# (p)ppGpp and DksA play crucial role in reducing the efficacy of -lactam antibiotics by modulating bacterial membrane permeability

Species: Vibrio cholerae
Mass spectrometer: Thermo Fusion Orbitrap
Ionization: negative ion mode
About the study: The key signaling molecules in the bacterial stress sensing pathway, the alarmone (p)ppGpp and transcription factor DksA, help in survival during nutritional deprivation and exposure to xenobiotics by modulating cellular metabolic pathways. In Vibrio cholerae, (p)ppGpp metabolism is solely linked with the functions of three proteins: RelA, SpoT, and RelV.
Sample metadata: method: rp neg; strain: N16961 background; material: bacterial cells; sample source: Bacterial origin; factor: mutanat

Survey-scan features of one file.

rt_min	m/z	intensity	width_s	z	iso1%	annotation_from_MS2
0.05	190.928	3.1e6	10	1	3
0.05	146.938	2.3e6	8	1	2
0.05	336.859	1.3e6	6	-	-
0.05	224.909	5.1e5	8	-	-
0.05	207.919	4.2e5	11	-	-
0.05	102.949	3.3e5	8	-	-
0.05	307.856	2.7e5	6	-	-
0.05	188.933	2.0e5	10	-	-
0.05	386.841	1.9e5	6	-	-
0.05	334.864	1.7e5	6	-	-
0.05	352.854	1.7e5	6	-	-
0.05	163.929	1.6e5	10	-	-
0.05	144.943	1.4e5	8	-	-
0.05	326.830	1.4e5	6	-	-
0.05	180.919	1.1e5	8	-	-
0.05	189.932	1.1e5	15	-	-
0.05	123.946	9.7e4	10	-	-
0.05	103.920	9.3e4	8	-	-
0.05	321.872	7.7e4	10	-	-
0.05	420.841	7.6e4	8	-	-
0.05	191.929	7.5e4	8	-	-
0.05	145.942	7.3e4	11	-	-
0.05	147.939	5.0e4	8	-	-
0.05	104.928	3.8e4	8	-	-
0.11	472.834	5.0e4	17	-	-
0.20	162.839	3.9e4	27	-	-
0.32	132.868	1.4e5	23	-	-
0.32	134.865	7.8e4	23	-	-
0.32	134.866	4.7e4	23	-	-
0.38	87.009	6.9e4	19	-	-
0.41	256.955	6.2e4	28	-	-
0.44	243.899	1.2e5	12	-	-
0.44	146.923	9.6e4	23	-	-
0.44	245.895	4.3e4	16	-	-
0.44	194.924	4.2e4	34	-	-
0.44	226.909	3.8e4	18	-	-
0.44	233.931	3.8e4	18	-	-
0.46	239.903	7.0e4	16	-	-
0.46	252.916	4.6e4	14	-	-
0.49	116.928	7.2e5	14	-	-
0.49	235.926	5.3e5	16	1	5
0.49	207.931	2.7e5	16	1	3
0.49	145.931	1.8e5	16	-	-
0.49	117.929	8.1e4	14	-	-
0.49	215.869	6.8e4	12	-	-
0.49	285.909	5.9e4	14	-	-
0.49	217.866	3.8e4	11	-	-
0.52	158.978	5.9e5	7	1	12
0.52	174.956	5.6e5	7	-	-
0.52	130.983	9.9e4	7	-	-
0.52	225.897	7.8e4	12	-	-
0.52	115.921	7.8e4	9	-	-
0.52	175.969	7.3e4	5	-	-
0.52	275.906	5.9e4	5	-	-
0.52	173.926	3.9e4	7	-	-
0.52	100.933	3.9e4	7	-	-
0.52	144.923	3.5e4	9	-	-
0.55	226.966	2.7e5	5	-	-
0.55	129.976	2.6e5	7	-	-
0.55	242.944	1.9e5	5	-	-
0.55	371.901	8.0e4	5	-	-
0.55	303.914	4.9e4	14	-	-
0.55	184.916	3.8e4	5	-	-
0.58	112.985	8.6e6	7	1	2
0.58	248.961	4.8e6	5	-	-
0.58	316.948	4.0e6	5	-	-
0.58	180.973	1.5e6	5	-	-	C3HF3NaO4-
0.58	338.989	1.7e5	5	-	-	C6H13O12P2-
0.61	102.957	3.1e6	5	-	-
0.61	104.954	1.0e6	5	-	-
0.61	228.903	6.5e5	9	-	-
0.61	164.957	2.8e5	7	-	-
0.61	128.959	1.3e5	5	-	-
0.64	92.928	6.8e6	5	-	-
0.64	94.925	4.4e6	5	-	-
0.64	268.801	1.8e6	5	-	-
0.64	96.922	7.3e5	5	-	-
0.64	118.931	7.1e4	7	-	-
0.67	152.884	1.2e6	5	-	-
0.67	150.887	1.1e6	5	-	-
0.67	154.928	7.5e5	9	-	-
0.67	108.902	4.9e5	7	-	-
0.67	154.881	4.0e5	5	-	-
0.67	212.887	3.5e5	7	-	-
0.67	110.899	3.3e5	5	-	-
0.67	156.925	2.5e5	9	-	-
0.67	214.884	2.4e5	7	-	-
0.67	272.843	2.1e5	5	-	-
0.67	270.846	2.0e5	9	-	-
0.67	330.801	1.5e5	5	-	-
0.67	228.965	8.7e4	11	-	-
0.67	170.902	5.0e4	7	-	-
0.67	136.918	5.0e4	9	-	-
0.67	286.924	4.4e4	12	-	-
0.70	80.975	2.9e6	7	1	1
0.70	204.005	1.8e6	5	-	-
0.70	96.969	1.5e6	11	-	-	H2O4P-
0.70	171.006	8.9e5	9	1	3
0.70	266.005	7.8e5	5	-	-
0.70	132.946	5.9e5	9	-	-
